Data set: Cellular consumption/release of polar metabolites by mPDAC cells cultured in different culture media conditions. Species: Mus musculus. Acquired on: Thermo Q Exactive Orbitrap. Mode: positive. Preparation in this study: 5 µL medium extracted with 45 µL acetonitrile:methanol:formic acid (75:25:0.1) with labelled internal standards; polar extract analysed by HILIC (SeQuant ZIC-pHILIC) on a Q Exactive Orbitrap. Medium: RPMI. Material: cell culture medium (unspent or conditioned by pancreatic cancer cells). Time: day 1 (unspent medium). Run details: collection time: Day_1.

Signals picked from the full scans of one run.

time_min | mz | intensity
3.53 | 361.188 | 1.8e5
3.53 | 335.125 | 1.8e5
3.53 | 189.088 | 1.7e5
3.53 | 132.102 | 1.7e5
3.53 | 865.329 | 1.7e5
3.53 | 100.076 | 1.7e5
3.53 | 523.461 | 1.6e5
3.53 | 193.092 | 1.6e5
3.53 | 202.144 | 1.6e5
3.53 | 159.631 | 1.6e5
3.53 | 202.108 | 1.6e5
3.53 | 159.514 | 1.5e5
3.53 | 128.709 | 1.5e5
3.53 | 224.341 | 1.5e5
3.53 | 92.482 | 1.5e5
3.53 | 142.520 | 1.5e5
3.53 | 206.139 | 1.5e5
3.53 | 232.649 | 1.5e5
3.53 | 250.888 | 1.5e5
3.53 | 469.811 | 1.4e5
3.53 | 211.765 | 1.4e5
3.53 | 384.585 | 1.3e5
3.53 | 188.445 | 1.3e5
3.53 | 165.625 | 1.3e5
3.53 | 638.338 | 1.3e5
3.53 | 173.117 | 1.3e5
3.53 | 119.329 | 1.3e5
3.53 | 274.202 | 1.2e5
3.53 | 350.418 | 1.2e5
3.53 | 362.254 | 1.2e5
3.53 | 133.073 | 1.2e5
3.53 | 304.371 | 1.2e5
3.53 | 260.186 | 1.1e5
3.53 | 395.815 | 1.1e5
3.53 | 203.140 | 1.1e5
3.53 | 149.338 | 1.1e5
3.53 | 184.731 | 1.0e5
3.53 | 180.102 | 1.0e5
3.53 | 192.273 | 1.0e5
3.53 | 300.202 | 9.7e4
3.53 | 217.107 | 9.3e4
3.53 | 167.101 | 9.3e4
3.53 | 333.335 | 9.1e4
3.53 | 301.949 | 9.0e4
3.53 | 94.786 | 8.8e4
3.53 | 88.810 | 8.6e4
3.53 | 115.618 | 8.5e4
3.53 | 108.151 | 8.3e4
3.53 | 98.845 | 8.3e4
3.53 | 512.417 | 8.1e4
3.53 | 97.533 | 7.7e4
3.53 | 96.045 | 7.7e4
3.53 | 245.195 | 7.4e4
3.53 | 206.103 | 7.0e4
3.55 | 235.119 | 4.9e5
3.55 | 159.573 | 3.8e5
3.55 | 246.156 | 3.5e5
3.55 | 144.066 | 2.3e5
3.55 | 215.100 | 2.2e5
3.55 | 176.113 | 2.1e5
3.55 | 228.123 | 1.8e5
3.55 | 231.124 | 1.7e5
3.55 | 424.005 | 1.6e5
3.55 | 80.050 | 1.5e5
3.55 | 276.181 | 1.5e5
3.55 | 523.457 | 1.5e5
3.55 | 180.066 | 1.4e5
3.55 | 287.219 | 1.4e5
3.55 | 140.071 | 1.3e5
3.55 | 216.328 | 1.3e5
3.55 | 162.562 | 1.3e5
3.55 | 526.432 | 1.2e5
3.55 | 216.124 | 1.1e5
3.55 | 342.203 | 1.0e5
3.55 | 221.039 | 1.0e5
3.55 | 168.777 | 1.0e5
3.55 | 158.611 | 1.0e5
3.55 | 333.207 | 9.6e4
3.55 | 237.907 | 9.4e4
3.55 | 332.150 | 9.2e4
3.55 | 104.427 | 8.7e4
3.55 | 424.364 | 8.1e4
3.55 | 556.443 | 7.0e4
3.57 | 228.269 | 2.6e5
3.57 | 103.956 | 2.3e5
3.57 | 129.054 | 2.0e5
3.57 | 119.072 | 1.5e5
3.57 | 256.783 | 1.1e5
3.57 | 266.160 | 9.3e4
3.59 | 92.089 | 1.5e5
3.59 | 213.113 | 9.6e4
3.61 | 184.109 | 2.7e5
3.61 | 174.117 | 2.4e5
3.61 | 195.067 | 1.7e5
3.61 | 166.087 | 1.5e5
3.61 | 159.568 | 1.1e5
3.61 | 191.092 | 9.9e4
3.61 | 312.363 | 6.8e4
3.61 | 825.714 | 6.4e4
3.63 | 237.912 | 1.7e5
3.63 | 105.954 | 1.4e5
3.63 | 103.087 | 5.3e4
3.63 | 722.504 | 5.0e4
3.65 | 103.956 | 3.5e5
3.65 | 231.134 | 6.2e4
3.65 | 194.049 | 4.8e4
3.65 | 200.076 | 4.5e4
3.67 | 315.113 | 1.8e5
3.67 | 209.122 | 8.5e4
3.67 | 174.105 | 8.0e4
3.67 | 222.113 | 6.2e4
3.67 | 220.109 | 6.0e4
3.67 | 638.299 | 5.9e4
3.67 | 201.087 | 5.0e4
3.67 | 376.343 | 4.8e4
3.67 | 214.100 | 4.7e4
3.69 | 148.097 | 3.5e5
3.69 | 130.087 | 2.3e5
3.69 | 247.108 | 1.9e5
3.69 | 145.980 | 8.9e4
3.69 | 138.055 | 5.1e4
3.69 | 156.102 | 4.5e4
3.71 | 276.145 | 1.7e5
3.71 | 399.028 | 7.3e4
3.71 | 144.988 | 6.5e4
3.71 | 214.144 | 5.4e4
3.73 | 220.064 | 1.9e5
3.73 | 192.123 | 1.6e5
3.73 | 232.155 | 1.2e5
3.73 | 142.123 | 1.0e5
3.73 | 353.267 | 5.5e4
3.77 | 170.118 | 3.1e5
3.77 | 153.091 | 4.9e4
3.79 | 188.129 | 5.0e5
3.79 | 270.155 | 3.6e5
3.79 | 146.102 | 2.0e5
3.79 | 253.129 | 1.7e5
3.79 | 210.110 | 7.1e4
3.79 | 220.118 | 5.8e4
3.81 | 148.043 | 2.8e5
3.81 | 151.053 | 9.4e4
3.81 | 218.103 | 4.5e4
3.83 | 188.092 | 6.5e4
3.83 | 147.094 | 5.0e4
3.83 | 201.124 | 4.8e4
3.83 | 171.121 | 4.6e4
3.85 | 252.110 | 2.1e5
3.85 | 136.062 | 7.1e4
3.85 | 342.172 | 5.4e4
3.87 | 282.192 | 1.7e5
3.87 | 147.077 | 1.4e5
3.89 | 187.112 | 7.8e4
3.91 | 133.107 | 8.8e4
3.91 | 120.056 | 5.1e4
3.93 | 134.082 | 4.9e5
3.93 | 176.038 | 5.1e4
3.95 | 207.107 | 1.1e5
3.95 | 180.124 | 1.1e5
3.97 | 159.086 | 7.7e4
3.97 | 226.075 | 4.6e4
3.99 | 136.043 | 3.4e5
3.99 | 300.279 | 6.1e4
3.99 | 168.077 | 5.6e4
3.99 | 200.238 | 5.1e4
3.99 | 553.944 | 4.7e4
3.99 | 244.119 | 4.5e4
4.01 | 444.895 | 5.7e4
4.01 | 89.079 | 4.9e4
4.01 | 401.249 | 4.5e4
4.01 | 337.140 | 4.4e4
4.03 | 244.168 | 1.2e5
4.03 | 245.068 | 1.1e5
4.03 | 335.102 | 8.0e4
4.03 | 152.078 | 6.9e4
4.03 | 380.088 | 5.2e4
4.03 | 159.566 | 4.8e4
4.05 | 160.097 | 3.1e5
4.05 | 290.116 | 2.5e5
4.05 | 170.101 | 2.5e5
4.05 | 170.093 | 2.1e5
4.05 | 170.067 | 1.4e5
4.05 | 424.120 | 1.2e5
4.05 | 281.114 | 1.0e5
4.05 | 147.086 | 1.0e5
4.05 | 701.630 | 8.1e4
4.05 | 262.125 | 8.0e4
4.05 | 662.498 | 7.6e4
4.05 | 381.298 | 7.0e4
4.05 | 405.200 | 5.8e4
4.05 | 250.889 | 5.8e4
4.05 | 217.119 | 5.7e4
4.05 | 165.625 | 5.0e4
4.05 | 92.482 | 4.6e4
4.05 | 406.223 | 4.6e4
4.07 | 132.102 | 2.5e5
4.07 | 138.055 | 1.2e5
4.07 | 247.075 | 1.2e5
4.07 | 638.297 | 1.1e5
4.07 | 424.002 | 7.0e4
4.07 | 865.307 | 6.8e4
4.07 | 586.857 | 6.2e4
4.07 | 164.137 | 6.2e4
4.07 | 350.413 | 5.9e4
4.07 | 184.731 | 5.5e4
4.07 | 469.805 | 5.3e4
4.07 | 280.155 | 5.2e4
4.07 | 232.648 | 4.9e4
4.07 | 464.096 | 4.9e4
4.07 | 109.809 | 4.4e4
4.07 | 197.555 | 4.4e4
4.09 | 171.079 | 4.0e5
4.09 | 273.059 | 3.5e5
4.09 | 195.082 | 3.0e5
4.09 | 347.141 | 1.9e5
4.09 | 124.076 | 1.7e5
4.09 | 159.572 | 1.4e5
4.09 | 352.033 | 1.2e5
4.09 | 194.104 | 9.9e4
4.09 | 322.911 | 8.7e4
4.09 | 245.196 | 6.8e4
4.09 | 167.107 | 6.7e4
4.09 | 159.515 | 6.6e4
4.09 | 136.105 | 5.4e4
4.09 | 133.073 | 5.0e4
4.09 | 848.770 | 4.9e4
4.09 | 85.261 | 4.6e4
4.09 | 121.900 | 4.5e4
4.09 | 301.949 | 4.5e4
4.09 | 221.040 | 4.5e4
4.09 | 395.814 | 4.4e4
4.09 | 850.784 | 4.4e4
4.11 | 468.390 | 8.3e4
4.11 | 233.092 | 7.7e4
4.11 | 82.048 | 7.4e4
4.11 | 294.445 | 6.5e4
4.11 | 213.160 | 6.4e4
4.11 | 201.160 | 6.1e4
4.11 | 159.630 | 5.9e4
4.11 | 346.145 | 5.9e4
4.11 | 158.611 | 5.3e4
4.11 | 144.157 | 5.2e4
4.11 | 604.385 | 5.2e4
4.11 | 149.337 | 5.1e4
4.11 | 248.059 | 5.1e4
4.11 | 168.776 | 5.1e4
4.11 | 188.445 | 4.9e4
4.11 | 411.561 | 4.7e4
4.11 | 287.218 | 4.6e4
4.11 | 90.458 | 4.6e4
4.11 | 256.783 | 4.5e4
4.13 | 193.098 | 1.6e5
4.13 | 233.114 | 1.1e5
4.13 | 178.108 | 1.1e5
4.13 | 167.101 | 8.8e4
4.13 | 152.065 | 8.5e4
4.13 | 168.947 | 6.1e4
4.13 | 258.147 | 5.6e4
4.13 | 384.583 | 5.2e4
4.13 | 130.864 | 5.1e4
4.13 | 115.618 | 5.0e4
4.13 | 190.958 | 4.9e4
4.13 | 119.963 | 4.7e4
4.13 | 211.764 | 4.5e4
4.15 | 163.089 | 8.8e4
4.15 | 169.098 | 8.0e4
4.15 | 141.066 | 5.5e4
4.15 | 167.082 | 5.0e4
4.15 | 668.857 | 4.5e4
4.17 | 377.146 | 2.0e5
4.17 | 119.072 | 1.4e5
4.17 | 424.150 | 9.7e4
4.17 | 192.135 | 8.4e4
4.17 | 364.343 | 6.4e4
4.17 | 464.369 | 6.2e4
4.17 | 245.150 | 6.1e4
4.17 | 138.092 | 4.9e4
4.17 | 796.680 | 4.9e4
4.17 | 261.160 | 4.7e4
4.19 | 329.219 | 2.2e5
4.19 | 876.800 | 8.2e4
4.19 | 240.192 | 8.0e4
4.19 | 195.077 | 6.5e4
4.19 | 570.458 | 6.4e4
4.19 | 326.197 | 5.6e4
4.19 | 200.238 | 5.3e4
4.19 | 335.159 | 5.0e4
4.19 | 173.129 | 5.0e4
4.21 | 176.092 | 1.0e5
4.21 | 244.119 | 4.8e4
4.21 | 330.203 | 4.6e4
4.23 | 168.066 | 9.1e4
4.23 | 220.064 | 6.2e4
4.23 | 221.142 | 6.1e4
4.25 | 512.417 | 5.1e4
4.27 | 165.105 | 1.7e5
4.27 | 216.160 | 8.3e4
4.29 | 238.108 | 3.3e5
4.29 | 328.140 | 1.7e5
4.29 | 124.040 | 9.0e4
4.33 | 316.119 | 6.3e4
4.33 | 104.074 | 5.0e4
4.35 | 245.125 | 8.9e4
4.35 | 77.070 | 8.6e4
4.39 | 247.124 | 6.3e4
4.41 | 231.084 | 1.0e5
4.43 | 237.137 | 9.4e4
4.45 | 146.082 | 1.4e5
4.47 | 281.202 | 1.1e5
4.50 | 219.135 | 1.8e5
4.50 | 283.136 | 1.2e5
4.50 | 104.067 | 5.1e4
4.52 | 278.138 | 4.7e5
4.52 | 268.105 | 1.4e5
4.52 | 206.082 | 9.1e4
4.52 | 130.065 | 7.1e4
4.52 | 274.108 | 4.7e4
4.54 | 181.109 | 6.4e5
4.54 | 282.127 | 5.5e5
4.54 | 387.097 | 2.1e5
4.54 | 70.780 | 7.4e4
4.54 | 281.123 | 6.9e4
4.54 | 163.098 | 6.6e4
4.54 | 156.102 | 6.2e4
4.54 | 378.072 | 4.6e4
4.56 | 323.175 | 9.3e4
4.56 | 386.101 | 5.9e4
4.56 | 239.150 | 5.1e4
4.56 | 145.061 | 4.8e4
4.58 | 328.131 | 1.1e5
4.58 | 174.113 | 1.0e5
4.58 | 402.127 | 9.9e4
4.58 | 177.124 | 8.2e4
4.58 | 281.116 | 5.5e4
4.60 | 172.097 | 1.4e5
4.62 | 268.151 | 5.0e4
4.62 | 199.108 | 4.6e4
4.68 | 168.066 | 5.8e4
4.72 | 166.090 | 3.3e5
4.72 | 178.108 | 1.5e5
4.72 | 224.092 | 1.1e5
4.72 | 177.116 | 4.6e4
4.74 | 180.102 | 6.5e4
4.74 | 336.166 | 4.4e4
4.76 | 282.166 | 1.3e5
4.76 | 250.140 | 1.1e5
4.78 | 136.043 | 2.6e5
4.78 | 276.145 | 1.8e5
4.80 | 162.105 | 1.2e5
4.80 | 268.143 | 9.1e4
4.82 | 324.126 | 1.6e5
4.82 | 115.087 | 1.5e5
4.82 | 327.125 | 9.5e4
4.82 | 173.118 | 5.1e4
4.84 | 295.159 | 1.3e5
4.84 | 341.121 | 5.3e4
4.84 | 141.095 | 4.8e4
4.86 | 182.082 | 7.1e4
4.88 | 140.076 | 5.6e5
4.88 | 182.106 | 1.1e5
4.88 | 288.124 | 8.5e4
4.88 | 326.127 | 5.6e4
4.88 | 152.057 | 4.5e4
4.90 | 142.076 | 2.7e5
4.90 | 164.121 | 8.5e4
4.92 | 158.118 | 4.1e5
4.92 | 134.027 | 7.2e4
4.92 | 141.086 | 6.1e4
4.92 | 196.066 | 4.8e4
4.96 | 210.134 | 3.1e5
4.96 | 206.123 | 2.2e5
4.96 | 258.171 | 6.5e4
4.96 | 117.102 | 6.2e4
4.98 | 137.038 | 6.3e4
4.98 | 244.141 | 5.3e4
5.00 | 180.106 | 4.8e4
5.02 | 117.080 | 1.8e5
5.04 | 234.186 | 5.5e4
5.04 | 224.129 | 5.2e4
5.06 | 135.067 | 1.2e5
5.06 | 309.152 | 8.8e4
5.06 | 114.062 | 7.2e4
5.06 | 256.176 | 4.8e4
5.08 | 117.097 | 1.9e5
5.08 | 217.119 | 8.2e4
5.08 | 240.171 | 7.6e4
5.08 | 383.218 | 6.1e4
5.08 | 243.104 | 5.6e4
5.08 | 125.091 | 5.2e4
5.08 | 144.928 | 4.5e4
5.10 | 114.071 | 1.4e5
5.10 | 144.066 | 6.8e4
5.10 | 182.112 | 6.2e4
5.12 | 117.082 | 6.1e5
5.12 | 183.116 | 5.5e5
5.12 | 146.118 | 3.4e5
5.12 | 355.217 | 2.9e5
5.12 | 455.424 | 8.6e4
5.12 | 90.055 | 5.7e4
5.12 | 865.300 | 5.6e4
5.12 | 157.074 | 5.5e4
